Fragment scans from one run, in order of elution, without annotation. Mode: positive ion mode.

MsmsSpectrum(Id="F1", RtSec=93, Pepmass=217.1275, ions=[(112.087, 94), (141.092, 44), (146.971, 77), (152.108, 100), (173.024, 83), (174.987, 85), (199.134, 79), (201.106, 54), (215.066, 87), (215.194, 60)])

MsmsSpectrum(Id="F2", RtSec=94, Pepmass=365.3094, ions=[(100.076, 53), (142.122, 48), (160.015, 44), (160.132, 100), (220.005, 39), (224.989, 47), (232.154, 68), (233.157, 76), (243.047, 52), (243.096, 49), (285.083, 37), (299.893, 41), (321.279, 17), (323.079, 26), (349.383, 40), (362.750, 37)])

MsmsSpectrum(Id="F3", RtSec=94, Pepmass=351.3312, ions=[(119.878, 41), (126.135, 51), (160.131, 53), (162.134, 47), (180.926, 65), (187.069, 45), (193.013, 39), (218.175, 100), (220.927, 44), (223.047, 47), (236.031, 58), (247.106, 48), (258.243, 43), (259.043, 44), (278.021, 58), (309.921, 47), (315.919, 43), (339.056, 47)])

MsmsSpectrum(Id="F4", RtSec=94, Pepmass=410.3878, ions=[(130.108, 12), (160.131, 39), (185.079, 41), (200.161, 60), (215.843, 19), (218.170, 100), (312.199, 17), (317.169, 39), (341.211, 15), (351.297, 41), (408.159, 25)])

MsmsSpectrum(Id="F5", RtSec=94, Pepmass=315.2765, ions=[(102.094, 84), (119.073, 79), (131.001, 75), (166.013, 82), (171.202, 68), (203.015, 70), (221.027, 72), (226.994, 88), (239.038, 82), (240.155, 79), (251.094, 88), (253.112, 81), (255.020, 74), (263.175, 100), (273.126, 72), (313.092, 72), (313.276, 75), (315.272, 75)])

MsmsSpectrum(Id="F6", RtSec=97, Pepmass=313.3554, ions=[(131.004, 57), (134.099, 66), (194.096, 28), (216.121, 54), (219.015, 64), (221.032, 100), (221.099, 51), (226.050, 64), (239.042, 62), (242.950, 36), (251.126, 45), (272.978, 59), (273.926, 12), (296.190, 39), (297.139, 50), (298.915, 49), (311.160, 69), (311.257, 51)])

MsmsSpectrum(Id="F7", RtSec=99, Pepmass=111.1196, ions=[(98.509, 100)])

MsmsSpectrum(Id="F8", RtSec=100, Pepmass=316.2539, ions=[(145.014, 72), (154.983, 70), (156.989, 58), (187.824, 68), (216.127, 77), (219.112, 100), (221.037, 92), (221.967, 51), (223.092, 68), (228.086, 68), (228.967, 81), (229.028, 68), (241.019, 75), (264.260, 23), (300.190, 53)])

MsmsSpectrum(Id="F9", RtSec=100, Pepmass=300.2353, ions=[(113.092, 35), (123.122, 46), (131.104, 43), (143.117, 45), (195.123, 50), (211.086, 47), (221.229, 45), (239.237, 48), (243.019, 36), (257.248, 100), (258.251, 52), (270.825, 52), (275.251, 46), (276.256, 47), (283.173, 48), (285.177, 36), (285.292, 41), (298.131, 37)])

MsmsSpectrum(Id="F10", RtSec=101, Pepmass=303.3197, ions=[(97.990, 75), (122.041, 47), (125.086, 66), (137.060, 40), (138.059, 60), (140.089, 40), (145.112, 38), (163.976, 47), (187.055, 7), (210.933, 68), (219.145, 31), (233.209, 65), (233.990, 63), (265.209, 54), (283.128, 100), (283.151, 51), (285.285, 97), (286.294, 63)])

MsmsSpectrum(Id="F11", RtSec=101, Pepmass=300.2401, ions=[(110.107, 38), (111.116, 42), (112.026, 44), (131.001, 49), (133.043, 48), (133.082, 42), (134.083, 40), (137.055, 37), (173.155, 40), (181.167, 42), (187.170, 39), (188.979, 37), (213.141, 48), (239.234, 72), (257.250, 100), (258.253, 38), (267.154, 39), (285.277, 81)])

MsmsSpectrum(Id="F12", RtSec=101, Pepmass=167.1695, ions=[(97.009, 88), (110.002, 78), (117.037, 76), (120.018, 30), (122.012, 96), (128.107, 94), (128.987, 70), (146.041, 100), (146.966, 58), (149.963, 78), (151.103, 92), (164.972, 62)])

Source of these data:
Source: Homo sapiens
Acquired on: maXis
Sample: clinical group: healthy; material: skin swab; extract: ethanol-water (1:1); method: electrospray ionization (positive), C18 reverse phase, maXis Impact
Dataset: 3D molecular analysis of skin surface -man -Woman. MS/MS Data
